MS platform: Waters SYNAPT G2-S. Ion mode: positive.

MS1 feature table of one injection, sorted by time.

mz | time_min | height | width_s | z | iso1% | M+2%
269.911 | 0.42 | 1.0e3 | 19 | - | - | -
144.992 | 0.56 | 1.8e3 | 17 | - | - | -
116.071 | 0.76 | 2.1e3 | 32 | - | - | -
197.054 | 0.76 | 1.8e3 | 12 | - | - | -
332.095 | 0.76 | 1.6e3 | 25 | - | - | -
152.070 | 0.76 | 1.3e3 | 20 | - | - | -
219.047 | 0.76 | 1.1e3 | 29 | - | - | -
241.031 | 0.76 | 9.2e2 | 24 | - | - | -
129.066 | 0.76 | 9.2e2 | 12 | - | - | -
247.139 | 0.76 | 7.7e2 | 15 | - | - | -
173.092 | 0.76 | 7.3e2 | 20 | - | - | -
378.932 | 0.84 | 2.1e3 | 15 | - | - | -
258.980 | 0.84 | 1.8e3 | 20 | - | - | -
142.938 | 0.84 | 1.1e3 | 17 | - | - | -
190.120 | 0.84 | 8.6e2 | 17 | - | - | -
297.107 | 0.90 | 2.1e3 | 23 | - | - | -
469.103 | 0.90 | 1.7e3 | 15 | - | - | -
241.079 | 0.90 | 1.5e3 | 12 | - | - | -
186.992 | 0.90 | 1.5e3 | 12 | - | - | -
112.039 | 0.90 | 1.4e3 | 17 | - | - | -
187.107 | 0.90 | 8.4e2 | 20 | - | - | -
236.016 | 0.95 | 2.1e3 | 15 | - | - | -
158.093 | 0.95 | 1.6e3 | 24 | - | - | -
288.051 | 0.95 | 1.0e3 | 15 | - | - | -
596.192 | 0.95 | 9.0e2 | 25 | - | - | -
244.130 | 0.95 | 8.6e2 | 20 | - | - | -
350.143 | 0.95 | 7.6e2 | 25 | - | - | -
361.007 | 0.95 | 6.7e2 | 15 | - | - | -
227.103 | 0.95 | 6.4e2 | 23 | - | - | -
188.127 | 0.95 | 5.5e2 | 20 | - | - | -
184.058 | 1.03 | 2.1e3 | 20 | - | - | -
284.073 | 1.03 | 2.1e3 | 16 | - | - | -
220.119 | 1.03 | 1.8e3 | 28 | - | - | -
197.005 | 1.03 | 1.7e3 | 15 | - | - | -
201.073 | 1.03 | 1.5e3 | 16 | - | - | -
311.073 | 1.03 | 1.5e3 | 16 | - | - | -
340.102 | 1.03 | 1.4e3 | 20 | - | - | -
122.026 | 1.03 | 1.4e3 | 23 | - | - | -
230.081 | 1.03 | 1.2e3 | 28 | - | - | -
158.129 | 1.03 | 1.2e3 | 24 | - | - | -
261.094 | 1.03 | 9.6e2 | 16 | - | - | -
168.981 | 1.03 | 9.6e2 | 20 | - | - | -
558.238 | 1.03 | 8.9e2 | 20 | - | - | -
156.987 | 1.03 | 7.0e2 | 35 | - | - | -
271.108 | 1.03 | 4.8e2 | 16 | - | - | -
124.991 | 1.09 | 2.1e3 | 20 | - | - | -
224.053 | 1.09 | 1.8e3 | 16 | - | - | -
110.035 | 1.09 | 1.7e3 | 28 | - | - | -
354.129 | 1.09 | 1.5e3 | 16 | - | - | -
213.123 | 1.09 | 1.4e3 | 25 | - | - | -
288.144 | 1.09 | 1.0e3 | 28 | - | - | -
298.596 | 1.09 | 9.1e2 | 16 | - | - | -
295.084 | 1.09 | 9.0e2 | 23 | - | - | -
418.130 | 1.09 | 6.2e2 | 21 | - | - | -
188.030 | 1.09 | 4.6e2 | 36 | - | - | -
199.180 | 1.09 | 4.3e2 | 41 | - | - | -
198.075 | 1.17 | 2.0e3 | 25 | - | - | -
222.074 | 1.17 | 1.6e3 | 13 | - | - | -
229.032 | 1.17 | 1.6e3 | 35 | - | - | -
157.098 | 1.17 | 1.4e3 | 13 | - | - | -
171.113 | 1.17 | 1.1e3 | 16 | - | - | -
281.073 | 1.17 | 7.1e2 | 16 | - | - | -
347.032 | 1.17 | 6.7e2 | 35 | - | - | -
286.071 | 1.17 | 5.5e2 | 32 | - | - | -
256.117 | 1.17 | 4.9e2 | 23 | - | - | -
193.930 | 1.17 | 4.8e2 | 43 | - | - | -
224.030 | 1.17 | 4.1e2 | 41 | - | - | -
156.138 | 1.23 | 1.8e3 | 12 | - | - | -
255.074 | 1.23 | 1.3e3 | 20 | - | - | -
242.064 | 1.23 | 1.3e3 | 20 | - | - | -
195.110 | 1.23 | 8.8e2 | 16 | - | - | -
291.090 | 1.23 | 8.6e2 | 28 | - | - | -
182.996 | 1.23 | 8.6e2 | 25 | - | - | -
175.107 | 1.23 | 7.7e2 | 32 | - | - | -
270.094 | 1.23 | 7.5e2 | 36 | - | - | -
142.123 | 1.23 | 6.5e2 | 45 | - | - | -
223.014 | 1.23 | 6.1e2 | 16 | - | - | -
348.068 | 1.31 | 2.1e3 | 12 | - | - | -
196.097 | 1.31 | 1.8e3 | 32 | - | - | -
199.021 | 1.31 | 1.5e3 | 40 | - | - | -
185.092 | 1.31 | 1.4e3 | 28 | - | - | -
153.054 | 1.31 | 1.4e3 | 25 | - | - | -
308.085 | 1.31 | 1.1e3 | 20 | - | - | -
260.058 | 1.31 | 1.0e3 | 25 | - | - | -
176.032 | 1.31 | 6.5e2 | 32 | - | - | -
176.043 | 1.31 | 5.4e2 | 20 | - | - | -
144.992 | 1.31 | 4.9e2 | 32 | - | - | -
177.957 | 1.31 | 4.3e2 | 32 | - | - | -
261.097 | 1.37 | 1.9e3 | 16 | - | - | -
143.002 | 1.37 | 1.9e3 | 28 | - | - | -
384.187 | 1.37 | 1.8e3 | 20 | - | - | -
237.017 | 1.37 | 1.6e3 | 16 | - | - | -
137.060 | 1.37 | 1.5e3 | 36 | - | - | -
365.045 | 1.37 | 1.3e3 | 20 | - | - | -
167.032 | 1.37 | 1.1e3 | 28 | - | - | -
183.063 | 1.37 | 6.4e2 | 28 | - | - | -
102.013 | 1.37 | 4.7e2 | 28 | - | - | -
164.930 | 1.37 | 3.9e2 | 25 | - | - | -
187.058 | 1.42 | 1.6e3 | 15 | - | - | -
186.056 | 1.42 | 1.2e3 | 12 | - | - | -
159.065 | 1.42 | 1.1e3 | 28 | - | - | -
155.002 | 1.42 | 6.9e2 | 20 | - | - | -
331.068 | 1.42 | 6.3e2 | 15 | - | - | -
235.079 | 1.42 | 4.1e2 | 16 | - | - | -
212.103 | 1.50 | 1.2e3 | 20 | - | - | -
322.039 | 1.50 | 1.0e3 | 25 | - | - | -
141.959 | 1.50 | 5.3e2 | 25 | - | - | -
164.986 | 1.50 | 5.1e2 | 33 | - | - | -
183.080 | 1.50 | 4.7e2 | 15 | - | - | -
140.070 | 1.56 | 1.8e3 | 37 | - | - | -
215.103 | 1.56 | 1.4e3 | 13 | - | - | -
169.061 | 1.56 | 1.3e3 | 25 | - | - | -
195.912 | 1.56 | 8.9e2 | 13 | - | - | -
413.265 | 1.56 | 8.7e2 | 49 | - | - | -
268.910 | 1.56 | 6.7e2 | 25 | - | - | -
190.933 | 1.56 | 5.7e2 | 25 | - | - | -
264.974 | 1.64 | 1.7e3 | 24 | - | - | -
139.988 | 1.64 | 5.5e2 | 36 | - | - | -
213.087 | 1.70 | 2.0e3 | 17 | - | - | -
220.061 | 1.78 | 2.0e3 | 20 | - | - | -
205.097 | 1.78 | 1.9e3 | 32 | - | - | -
402.143 | 1.78 | 1.8e3 | 34 | - | - | -
241.068 | 1.78 | 1.6e3 | 16 | - | - | -
174.055 | 1.78 | 1.4e3 | 74 | - | - | -
178.087 | 1.84 | 2.1e3 | 29 | - | - | -
243.084 | 1.84 | 1.9e3 | 29 | - | - | -
125.071 | 1.84 | 1.8e3 | 21 | - | - | -
183.064 | 1.84 | 1.6e3 | 17 | - | - | -
151.087 | 1.84 | 1.4e3 | 20 | - | - | -
222.113 | 1.90 | 2.0e3 | 21 | - | - | -
383.094 | 1.90 | 2.0e3 | 24 | - | - | -
259.077 | 1.90 | 1.7e3 | 20 | - | - | -
286.072 | 1.90 | 1.7e3 | 33 | - | - | -
316.082 | 1.90 | 1.6e3 | 34 | - | - | -
236.128 | 1.90 | 1.6e3 | 41 | - | - | -
329.118 | 1.98 | 2.2e3 | 37 | - | - | -
198.112 | 1.98 | 2.1e3 | 33 | - | - | -
206.081 | 1.98 | 2.1e3 | 45 | - | - | -
199.095 | 1.98 | 2.0e3 | 33 | - | - | -
453.101 | 1.98 | 1.9e3 | 34 | - | - | -
339.069 | 1.98 | 1.9e3 | 37 | - | - | -
437.104 | 1.98 | 1.9e3 | 33 | - | - | -
388.164 | 1.98 | 1.7e3 | 25 | - | - | -
169.050 | 1.98 | 1.6e3 | 45 | - | - | -
396.129 | 1.98 | 1.5e3 | 24 | - | - | -
215.089 | 2.04 | 2.1e3 | 29 | - | - | -
369.114 | 2.04 | 1.7e3 | 33 | - | - | -
121.065 | 2.04 | 1.7e3 | 49 | - | - | -
252.124 | 2.04 | 1.7e3 | 25 | - | - | -
123.081 | 2.04 | 1.6e3 | 21 | - | - | -
304.120 | 2.04 | 1.5e3 | 54 | - | - | -
253.104 | 2.04 | 1.5e3 | 42 | - | - | -
355.098 | 2.04 | 1.4e3 | 41 | - | - | -
119.049 | 2.04 | 1.4e3 | 49 | - | - | -
282.132 | 2.04 | 1.4e3 | 38 | - | - | -
209.044 | 2.04 | 1.3e3 | 41 | - | - | -
244.097 | 2.04 | 1.2e3 | 33 | - | - | -
211.094 | 2.12 | 2.2e3 | 29 | - | - | -
467.115 | 2.12 | 1.4e3 | 42 | - | - | -
145.064 | 2.12 | 1.3e3 | 50 | - | - | -
117.070 | 2.18 | 2.1e3 | 41 | - | - | -
167.107 | 2.18 | 1.6e3 | 33 | - | - | -
161.096 | 2.18 | 1.6e3 | 41 | - | - | -
131.086 | 2.18 | 1.5e3 | 34 | - | - | -
344.112 | 2.18 | 1.4e3 | 24 | - | - | -
107.086 | 2.18 | 1.3e3 | 63 | - | - | -
121.101 | 2.18 | 1.3e3 | 66 | - | - | -
153.091 | 2.18 | 1.2e3 | 21 | - | - | -
353.156 | 2.32 | 2.1e3 | 37 | - | - | -
137.096 | 2.32 | 2.0e3 | 17 | - | - | -
443.152 | 2.32 | 1.5e3 | 50 | - | - | -
429.171 | 2.32 | 1.5e3 | 29 | - | - | -
251.089 | 2.32 | 1.5e3 | 37 | - | - | -
343.135 | 2.32 | 1.4e3 | 34 | - | - | -
186.056 | 2.32 | 1.4e3 | 36 | - | - | -
441.140 | 2.32 | 1.2e3 | 71 | - | - | -
469.203 | 2.46 | 1.8e3 | 49 | - | - | -
305.098 | 2.46 | 1.7e3 | 32 | - | - | -
133.065 | 2.46 | 1.3e3 | 78 | - | - | -
451.159 | 2.46 | 6.8e2 | 57 | - | - | -
195.100 | 2.52 | 2.0e3 | 22 | - | - | -
191.106 | 2.52 | 2.0e3 | 41 | - | - | -
257.081 | 2.52 | 8.7e2 | 33 | - | - | -
190.087 | 2.52 | 8.3e2 | 25 | - | - | -
377.084 | 2.52 | 7.5e2 | 42 | - | - | -
217.084 | 2.52 | 6.6e2 | 85 | - | - | -
346.131 | 2.60 | 1.5e3 | 25 | - | - | -
103.054 | 2.60 | 1.2e3 | 42 | - | - | -
290.140 | 2.60 | 9.8e2 | 29 | - | - | -
152.986 | 2.66 | 1.7e3 | 25 | - | - | -
189.127 | 2.66 | 1.4e3 | 20 | - | - | -
337.162 | 2.66 | 1.3e3 | 24 | - | - | -
455.187 | 2.66 | 1.2e3 | 20 | - | - | -
201.164 | 2.66 | 9.9e2 | 40 | - | - | -
161.133 | 2.66 | 9.8e2 | 42 | - | - | -
175.075 | 2.66 | 8.9e2 | 52 | - | - | -
219.175 | 2.74 | 7.0e2 | 52 | - | - | -
111.081 | 2.86 | 1.4e3 | 37 | - | - | -
281.135 | 2.86 | 9.2e2 | 40 | - | - | -
417.116 | 2.86 | 5.2e2 | 40 | - | - | -
235.095 | 2.94 | 2.0e3 | 25 | - | - | -
211.131 | 3.00 | 1.9e3 | 32 | - | - | -
253.142 | 3.00 | 1.0e3 | 66 | - | - | -
332.152 | 3.00 | 8.1e2 | 29 | - | - | -
293.172 | 3.00 | 4.5e2 | 37 | - | - | -
323.157 | 3.08 | 1.7e3 | 28 | - | - | -
265.143 | 3.08 | 1.6e3 | 13 | - | - | -
370.129 | 3.08 | 1.6e3 | 20 | - | - | -
297.166 | 3.08 | 1.0e3 | 20 | - | - | -
226.085 | 3.08 | 9.7e2 | 40 | - | - | -
465.172 | 3.08 | 9.6e2 | 70 | - | - | -
193.050 | 3.14 | 2.2e3 | 20 | - | - | -
405.113 | 3.14 | 2.1e3 | 32 | - | - | -
172.976 | 3.14 | 2.0e3 | 25 | - | - | -
173.132 | 3.14 | 1.7e3 | 25 | - | - | -
159.117 | 3.14 | 1.6e3 | 20 | - | - | -
205.122 | 3.14 | 1.3e3 | 20 | - | - | -
173.096 | 3.14 | 1.1e3 | 12 | - | - | -
175.111 | 3.14 | 1.0e3 | 33 | - | - | -
157.101 | 3.14 | 9.2e2 | 42 | - | - | -
232.997 | 3.14 | 9.1e2 | 45 | - | - | -
217.123 | 3.14 | 7.8e2 | 36 | - | - | -
149.024 | 3.14 | 7.8e2 | 28 | - | - | -
239.058 | 3.14 | 7.3e2 | 20 | - | - | -
138.965 | 3.14 | 4.7e2 | 57 | - | - | -
220.112 | 3.14 | 4.2e2 | 118 | - | - | -
454.209 | 3.22 | 2.0e3 | 24 | - | - | -
421.148 | 3.22 | 1.7e3 | 57 | - | - | -
195.065 | 3.22 | 1.1e3 | 17 | - | - | -
399.163 | 3.22 | 9.7e2 | 17 | - | - | -
207.033 | 3.22 | 6.9e2 | 40 | - | - | -
214.986 | 3.22 | 4.5e2 | 24 | - | - | -
429.115 | 3.28 | 2.1e3 | 25 | - | - | -
273.167 | 3.28 | 2.0e3 | 20 | - | - | -
301.142 | 3.28 | 1.6e3 | 24 | - | - | -
423.127 | 3.28 | 1.5e3 | 28 | - | - | -
207.068 | 3.28 | 1.2e3 | 28 | - | - | -
433.112 | 3.28 | 9.8e2 | 45 | - | - | -
144.992 | 3.28 | 7.2e2 | 73 | - | - | -
195.137 | 3.28 | 4.5e2 | 28 | - | - | -
259.096 | 3.34 | 1.6e3 | 52 | - | - | -
214.917 | 3.34 | 7.2e2 | 57 | - | - | -
138.055 | 3.34 | 4.7e2 | 48 | - | - | -
407.094 | 3.42 | 1.9e3 | 13 | - | - | -
428.157 | 3.42 | 1.4e3 | 28 | - | - | -
279.121 | 3.42 | 5.3e2 | 50 | - | - | -
114.971 | 3.42 | 5.3e2 | 48 | - | - | -
307.152 | 3.47 | 8.2e2 | 48 | - | - | -
368.140 | 3.47 | 6.0e2 | 53 | - | - | -
230.142 | 3.47 | 2.9e2 | 20 | - | - | -
394.196 | 3.55 | 1.3e3 | 25 | - | - | -
163.112 | 3.55 | 9.8e2 | 74 | - | - | -
289.102 | 3.55 | 9.2e2 | 48 | - | - | -
285.131 | 3.55 | 8.8e2 | 24 | - | - | -
335.143 | 3.55 | 6.0e2 | 44 | - | - | -
177.055 | 3.55 | 2.5e2 | 33 | - | - | -
429.185 | 3.61 | 2.1e3 | 28 | - | - | -
189.091 | 3.61 | 2.0e3 | 20 | - | - | -
505.129 | 3.61 | 2.0e3 | 12 | - | - | -
255.119 | 3.61 | 1.9e3 | 12 | - | - | -
401.141 | 3.61 | 1.5e3 | 25 | - | - | -
267.156 | 3.61 | 8.7e2 | 28 | - | - | -
123.117 | 3.61 | 6.6e2 | 44 | - | - | -
147.080 | 3.61 | 5.6e2 | 28 | - | - | -
399.158 | 3.61 | 5.6e2 | 25 | - | - | -
261.075 | 3.61 | 4.8e2 | 40 | - | - | -
156.890 | 3.61 | 4.5e2 | 45 | - | - | -
239.958 | 3.61 | 3.0e2 | 28 | - | - | -
223.097 | 3.69 | 2.1e3 | 15 | - | - | -
137.060 | 3.69 | 2.0e3 | 24 | - | - | -
471.123 | 3.69 | 1.1e3 | 12 | - | - | -
477.135 | 3.69 | 9.9e2 | 53 | - | - | -
147.044 | 3.69 | 8.4e2 | 12 | - | - | -
181.933 | 3.69 | 4.8e2 | 52 | - | - | -
309.936 | 3.69 | 4.2e2 | 28 | - | - | -
174.128 | 3.69 | 3.3e2 | 45 | - | - | -
443.152 | 3.75 | 1.1e3 | 37 | - | - | -
333.133 | 3.75 | 7.6e2 | 12 | - | - | -
229.083 | 3.75 | 6.3e2 | 57 | - | - | -
236.939 | 3.75 | 4.7e2 | 52 | - | - | -
195.086 | 3.75 | 4.1e2 | 53 | - | - | -
281.069 | 3.75 | 2.9e2 | 20 | - | - | -
305.185 | 3.81 | 2.0e3 | 20 | - | - | -
269.135 | 3.81 | 1.8e3 | 20 | - | - | -
249.051 | 3.81 | 6.4e2 | 23 | - | - | -
184.885 | 3.81 | 4.4e2 | 32 | - | - | -
209.939 | 3.89 | 5.2e2 | 41 | - | - | -
286.921 | 3.89 | 2.7e2 | 20 | - | - | -
187.125 | 3.89 | 2.7e2 | 28 | - | - | -
471.183 | 3.94 | 1.6e3 | 16 | - | - | -
215.127 | 3.94 | 1.4e3 | 13 | - | - | -
245.894 | 3.94 | 7.6e2 | 68 | - | - | -
427.151 | 3.94 | 3.7e2 | 33 | - | - | -
209.929 | 3.94 | 3.5e2 | 16 | - | - | -
245.116 | 4.02 | 6.2e2 | 28 | - | - | -
192.948 | 4.02 | 5.2e2 | 48 | - | - | -
523.253 | 4.08 | 8.0e2 | 32 | - | - | -
469.166 | 4.08 | 5.6e2 | 17 | - | - | -
399.162 | 4.16 | 2.1e3 | 15 | - | - | -
232.996 | 4.16 | 1.9e3 | 33 | - | - | -
141.019 | 4.16 | 1.8e3 | 37 | - | - | -
163.112 | 4.16 | 1.6e3 | 32 | - | - | -
413.141 | 4.16 | 1.4e3 | 33 | - | - | -
201.128 | 4.16 | 1.4e3 | 37 | - | - | -
133.102 | 4.16 | 1.3e3 | 32 | - | - | -
235.095 | 4.16 | 1.3e3 | 25 | - | - | -
128.062 | 4.16 | 1.1e3 | 15 | - | - | -
183.116 | 4.16 | 9.8e2 | 45 | - | - | -
179.064 | 4.16 | 9.4e2 | 24 | - | - | -
151.112 | 4.16 | 8.0e2 | 37 | - | - | -
196.976 | 4.16 | 7.1e2 | 61 | - | - | -
214.986 | 4.16 | 6.2e2 | 65 | - | - | -
153.069 | 4.16 | 5.7e2 | 32 | - | - | -
306.136 | 4.16 | 4.7e2 | 40 | - | - | -
339.178 | 4.16 | 4.4e2 | 78 | - | - | -
257.116 | 4.22 | 2.1e3 | 20 | - | - | -
209.115 | 4.22 | 2.1e3 | 17 | - | - | -
219.138 | 4.22 | 1.8e3 | 33 | - | - | -
205.122 | 4.22 | 1.6e3 | 33 | - | - | -
159.117 | 4.22 | 1.5e3 | 37 | - | - | -
223.132 | 4.22 | 1.4e3 | 37 | - | - | -
123.081 | 4.22 | 1.4e3 | 25 | - | - | -
171.080 | 4.22 | 1.3e3 | 37 | - | - | -
141.071 | 4.22 | 8.2e2 | 37 | - | - | -
145.065 | 4.22 | 7.8e2 | 25 | - | - | -
229.155 | 4.22 | 7.8e2 | 40 | - | - | -
189.127 | 4.22 | 7.6e2 | 40 | - | - | -
187.111 | 4.22 | 7.3e2 | 53 | - | - | -
158.996 | 4.22 | 5.8e2 | 37 | - | - | -
187.075 | 4.22 | 4.9e2 | 32 | - | - | -
109.065 | 4.22 | 4.1e2 | 20 | - | - | -
177.128 | 4.28 | 2.1e3 | 24 | 1 | 17 | -
269.105 | 4.28 | 1.6e3 | 20 | - | - | -
251.094 | 4.28 | 1.1e3 | 28 | - | - | -
261.131 | 4.28 | 5.8e2 | 80 | - | - | -
117.935 | 4.28 | 5.0e2 | 138 | - | - | -
203.069 | 4.36 | 1.9e3 | 17 | - | - | -
137.060 | 4.36 | 1.5e3 | 33 | - | - | -
453.209 | 4.36 | 1.3e3 | 53 | - | - | -
233.153 | 4.36 | 1.1e3 | 40 | - | - | -
237.043 | 4.36 | 8.1e2 | 17 | - | - | -
314.102 | 4.36 | 7.1e2 | 28 | - | - | -
161.133 | 4.36 | 5.4e2 | 65 | - | - | -
114.966 | 4.36 | 3.4e2 | 25 | - | - | -
459.118 | 4.42 | 2.1e3 | 32 | - | - | -
165.128 | 4.42 | 1.8e3 | 33 | - | - | -
301.162 | 4.42 | 1.7e3 | 20 | - | - | -
453.102 | 4.42 | 1.7e3 | 53 | - | - | -
147.117 | 4.42 | 1.6e3 | 37 | - | - | -
387.160 | 4.42 | 1.6e3 | 25 | - | - | -
175.111 | 4.42 | 1.4e3 | 28 | - | - | -
110.976 | 4.42 | 9.7e2 | 37 | - | - | -
207.138 | 4.42 | 7.3e2 | 28 | - | - | -
217.122 | 4.42 | 7.2e2 | 48 | - | - | -
263.126 | 4.42 | 6.7e2 | 33 | - | - | -
309.167 | 4.42 | 6.6e2 | 32 | - | - | -
170.996 | 4.42 | 6.2e2 | 37 | - | - | -
353.156 | 4.42 | 6.2e2 | 40 | - | - | -
281.137 | 4.42 | 6.1e2 | 32 | - | - | -
163.076 | 4.50 | 1.9e3 | 17 | - | - | -
221.116 | 4.50 | 1.2e3 | 13 | - | - | -
486.232 | 4.50 | 8.9e2 | 32 | - | - | -
193.132 | 4.50 | 5.4e2 | 23 | - | - | -
239.089 | 4.50 | 4.1e2 | 77 | - | - | -
290.858 | 4.50 | 3.7e2 | 40 | - | - | -
201.094 | 4.50 | 3.4e2 | 25 | - | - | -
131.951 | 4.50 | 2.8e2 | 76 | - | - | -
297.166 | 4.56 | 1.7e3 | 25 | - | - | -
208.944 | 4.56 | 1.4e3 | 81 | - | - | -
318.227 | 4.56 | 1.3e3 | 28 | - | - | -
125.987 | 4.56 | 1.2e3 | 154 | - | - | -
291.121 | 4.56 | 1.1e3 | 28 | - | - | -
214.917 | 4.56 | 1.1e3 | 80 | - | - | -
102.013 | 4.56 | 1.0e3 | 166 | - | - | -
156.891 | 4.56 | 9.2e2 | 61 | - | - | -
167.917 | 4.56 | 8.4e2 | 133 | - | - | -
239.957 | 4.56 | 4.3e2 | 45 | - | - | -
312.122 | 4.56 | 3.0e2 | 23 | - | - | -
140.961 | 4.56 | 2.7e2 | 23 | - | - | -
140.069 | 4.64 | 2.1e3 | 45 | - | - | -
191.941 | 4.64 | 1.2e3 | 40 | - | - | -
218.928 | 4.64 | 9.2e2 | 32 | - | - | -
151.922 | 4.64 | 6.8e2 | 169 | - | - | -
268.095 | 4.64 | 4.7e2 | 53 | - | - | -
283.166 | 4.64 | 4.1e2 | 45 | - | - | -
473.171 | 4.64 | 3.9e2 | 20 | - | - | -
219.100 | 4.64 | 3.6e2 | 48 | - | - | -
130.008 | 4.64 | 3.6e2 | 48 | - | - | -
413.141 | 4.69 | 2.0e3 | 28 | - | - | -
360.238 | 4.69 | 1.4e3 | 25 | - | - | -
281.173 | 4.69 | 1.1e3 | 12 | - | - | -
184.885 | 4.69 | 8.5e2 | 93 | - | - | -
154.967 | 4.69 | 8.4e2 | 44 | - | - | -
138.964 | 4.69 | 7.2e2 | 53 | - | - | -
219.032 | 4.69 | 6.5e2 | 23 | - | - | -
166.959 | 4.69 | 5.5e2 | 153 | - | - | -
201.956 | 4.69 | 4.8e2 | 60 | - | - | -
411.195 | 4.75 | 1.1e3 | 28 | - | - | -
136.932 | 4.75 | 9.7e2 | 133 | - | - | -
112.956 | 4.75 | 7.0e2 | 146 | - | - | -
